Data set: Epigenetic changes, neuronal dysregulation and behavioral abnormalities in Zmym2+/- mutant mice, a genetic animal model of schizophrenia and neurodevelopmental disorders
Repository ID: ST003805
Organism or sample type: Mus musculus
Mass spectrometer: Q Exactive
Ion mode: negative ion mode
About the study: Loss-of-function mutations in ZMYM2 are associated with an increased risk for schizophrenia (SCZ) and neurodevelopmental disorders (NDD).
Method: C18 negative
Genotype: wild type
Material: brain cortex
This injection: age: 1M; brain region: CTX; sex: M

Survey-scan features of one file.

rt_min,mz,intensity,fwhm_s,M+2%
0.78,423.058,7.8e5,2,-
0.78,193.023,7.0e5,2,-
0.78,705.004,6.8e5,2,-
0.78,713.056,6.6e5,3,-
0.78,765.944,6.5e5,2,-
0.78,391.032,5.6e5,3,-
0.78,503.026,5.4e5,2,-
0.78,124.022,5.1e5,2,-
0.78,571.986,4.4e5,2,-
0.78,830.019,4.4e5,2,-
0.78,808.986,4.3e5,2,-
0.78,568.825,4.3e5,5,-
0.78,368.980,3.8e5,3,-
0.78,225.974,3.5e5,3,-
0.79,294.006,1.9e6,4,-
0.79,326.979,1.1e6,3,-
0.79,319.951,8.0e5,4,-
0.79,475.989,8.0e5,2,-
0.79,811.033,6.3e5,3,-
0.79,677.966,5.3e5,2,-
0.79,689.949,3.5e5,2,-
0.79,697.000,3.5e5,1,-
0.79,540.064,3.3e5,2,-
0.79,656.933,3.2e5,2,-
0.79,490.045,3.0e5,2,-
0.79,515.914,1.6e6,2,-
0.79,640.928,1.1e6,2,-
0.79,205.035,9.1e5,7,-
0.79,466.957,5.4e5,3,-
0.79,312.016,5.0e5,5,-
0.79,646.983,4.7e5,3,-
0.79,176.940,3.7e5,3,-
0.79,591.971,3.2e5,3,-
0.80,373.065,7.5e5,5,-
0.80,644.066,7.1e5,2,-
0.80,271.989,5.9e5,6,-
0.80,198.991,5.4e5,9,-
0.80,272.008,4.2e5,6,-
0.80,452.003,3.9e5,3,-
0.80,337.054,3.7e5,3,-
0.80,493.995,3.5e5,3,-
0.80,98.964,3.4e5,3,-
0.80,516.995,3.4e5,3,-
0.80,229.017,3.0e5,2,-
0.80,615.078,2.8e5,2,-
0.80,489.958,2.5e5,2,-
0.80,537.896,4.5e5,4,-
0.80,326.031,3.4e5,2,-
0.80,376.008,3.1e5,3,-
0.80,391.981,2.8e5,2,-
0.80,269.087,2.7e5,2,-
0.80,341.943,1.2e6,4,-
0.80,380.061,1.1e6,5,-
0.80,463.027,9.7e5,4,-
0.80,564.934,8.3e5,3,-
0.80,439.920,7.4e5,4,-
0.80,288.987,5.7e5,10,-
0.80,124.988,5.3e5,6,-
0.80,272.991,3.9e5,4,-
0.80,601.972,3.8e5,3,-
0.80,497.887,3.6e5,2,-
0.80,455.884,3.4e5,3,-
0.80,121.029,2.7e5,3,-
0.81,273.001,7.0e5,6,-
0.81,535.117,6.0e5,5,-
0.81,662.910,4.7e5,3,-
0.81,588.041,4.7e5,3,-
0.81,783.995,4.1e5,2,-
0.81,737.161,3.7e5,1,-
0.81,660.167,3.6e5,1,-
0.81,243.956,8.6e5,2,-
0.81,503.092,4.3e5,3,-
0.81,136.028,4.0e5,2,-
0.81,324.057,3.7e5,2,-
0.81,109.004,2.8e5,3,-
0.81,257.078,2.6e5,2,-
0.81,357.069,2.3e5,2,-
0.82,195.051,1.8e6,2,-
0.82,633.129,1.2e6,2,-
0.82,527.102,8.0e5,5,-
0.82,232.051,6.5e5,2,-
0.82,535.153,4.3e5,2,-
0.82,367.068,4.2e5,1,-
0.82,327.056,4.1e5,1,-
0.82,420.021,3.8e5,5,-
0.82,373.055,3.7e5,3,-
0.82,445.086,3.5e5,2,-
0.82,251.989,3.1e5,2,-
0.82,413.060,3.1e5,2,-
0.82,305.068,1.2e6,3,-
0.82,709.120,1.2e6,4,-
0.82,281.051,1.0e6,2,-
0.82,249.003,8.4e5,5,-
0.82,731.106,6.2e5,3,-
0.82,112.988,5.7e5,6,-
0.82,503.995,5.1e5,4,-
0.82,404.131,3.8e5,2,-
0.82,437.071,3.5e5,4,-
0.82,738.154,3.5e5,1,-
0.82,648.140,2.7e5,1,-
0.83,406.019,1.3e6,4,-
0.83,321.037,8.7e5,2,-
0.83,333.094,7.9e5,3,-
0.83,105.019,5.6e5,5,-
0.83,315.987,5.0e5,3,-
0.83,566.105,4.0e5,3,-
0.83,217.082,3.1e5,4,-
0.83,483.146,2.9e5,2,-
0.83,186.045,9.9e5,3,-
0.83,263.040,6.2e5,3,-
0.83,236.023,4.7e5,3,-
0.83,357.908,2.6e5,1,-
0.84,613.138,2.1e6,4,-
0.84,322.044,1.1e6,5,-
0.84,354.061,4.7e5,2,-
0.84,273.966,4.1e5,3,-
0.84,396.115,3.5e5,3,-
0.84,304.060,2.4e5,1,-
0.84,154.975,8.8e5,7,-
0.84,233.007,8.4e5,4,-
0.84,290.088,8.0e5,4,-
0.84,133.019,6.4e5,2,-
0.84,554.029,3.5e5,5,-
0.84,247.857,3.1e5,2,-
0.84,366.020,2.4e5,2,-
0.84,478.096,1.8e6,4,-
0.84,444.032,1.7e6,3,-
0.84,124.991,1.7e6,1,-
0.84,145.014,1.5e6,6,-
0.84,275.022,1.2e6,3,-
0.84,258.038,9.5e5,3,-
0.84,231.062,6.1e5,5,-
0.84,349.054,6.0e5,3,-
0.84,133.009,5.6e5,1,-
0.84,302.099,5.4e5,4,-
0.84,435.054,5.4e5,5,-
0.84,605.863,5.2e5,2,-
0.84,345.022,4.9e5,3,-
0.84,292.915,4.1e5,1,-
0.84,475.988,4.0e5,1,-
0.84,305.032,3.3e5,4,-
0.84,173.734,3.2e5,5,-
0.84,274.025,3.2e5,2,-
0.85,163.025,1.7e6,5,-
0.85,451.049,1.6e6,8,-
0.85,404.059,1.4e6,4,-
0.85,461.046,1.1e6,6,-
0.85,469.059,1.0e6,5,-
0.85,135.018,1.0e6,3,-
0.85,85.029,9.9e5,10,-
0.85,80.963,9.7e5,5,-
0.85,303.012,9.6e5,4,-
0.85,393.043,8.4e5,4,-
0.85,167.997,8.1e5,2,-
0.85,174.014,7.9e5,3,-
0.85,101.024,7.7e5,4,-
0.85,421.038,6.9e5,4,-
0.85,119.035,6.9e5,4,-
0.85,239.034,6.2e5,5,-
0.85,711.116,4.5e5,2,-
0.85,238.891,4.0e5,5,-
0.85,83.013,3.5e5,7,-
0.85,157.033,3.2e5,5,-
0.85,428.057,2.9e5,6,-
0.85,363.034,2.7e5,3,-
0.85,576.073,2.4e5,2,-
0.85,398.025,2.1e6,6,-
0.85,284.978,1.7e6,6,-
0.85,424.965,1.5e6,4,-
0.85,362.050,1.3e6,6,-
0.85,361.017,1.3e6,4,-
0.85,504.052,1.2e6,3,-
0.85,359.003,1.1e6,6,-
0.85,116.928,1.0e6,9,-
0.85,110.985,1.0e6,6,-
0.85,196.894,9.2e5,8,-
0.85,178.884,8.7e5,8,-
0.85,301.052,8.4e5,5,-
0.85,379.028,7.2e5,3,-
0.85,525.018,5.6e5,8,-
0.85,170.046,5.3e5,5,-
0.85,388.065,5.2e5,3,-
0.85,371.014,4.9e5,4,-
0.85,230.991,4.9e5,3,-
0.85,351.037,4.2e5,3,-
0.85,560.896,3.8e5,3,-
0.85,593.087,3.6e5,3,-
0.85,409.043,3.3e5,3,-
0.86,211.001,1.5e6,6,-
0.86,488.876,1.4e6,3,-
0.86,169.994,9.8e5,5,-
0.86,336.016,9.6e5,3,-
0.86,538.117,9.0e5,4,-
0.86,579.072,7.9e5,4,-
0.86,298.023,7.8e5,6,-
0.86,646.955,6.4e5,9,-
0.86,536.068,6.0e5,6,-
0.86,587.017,5.5e5,2,-
0.86,248.956,5.5e5,4,-
0.86,474.084,4.9e5,3,-
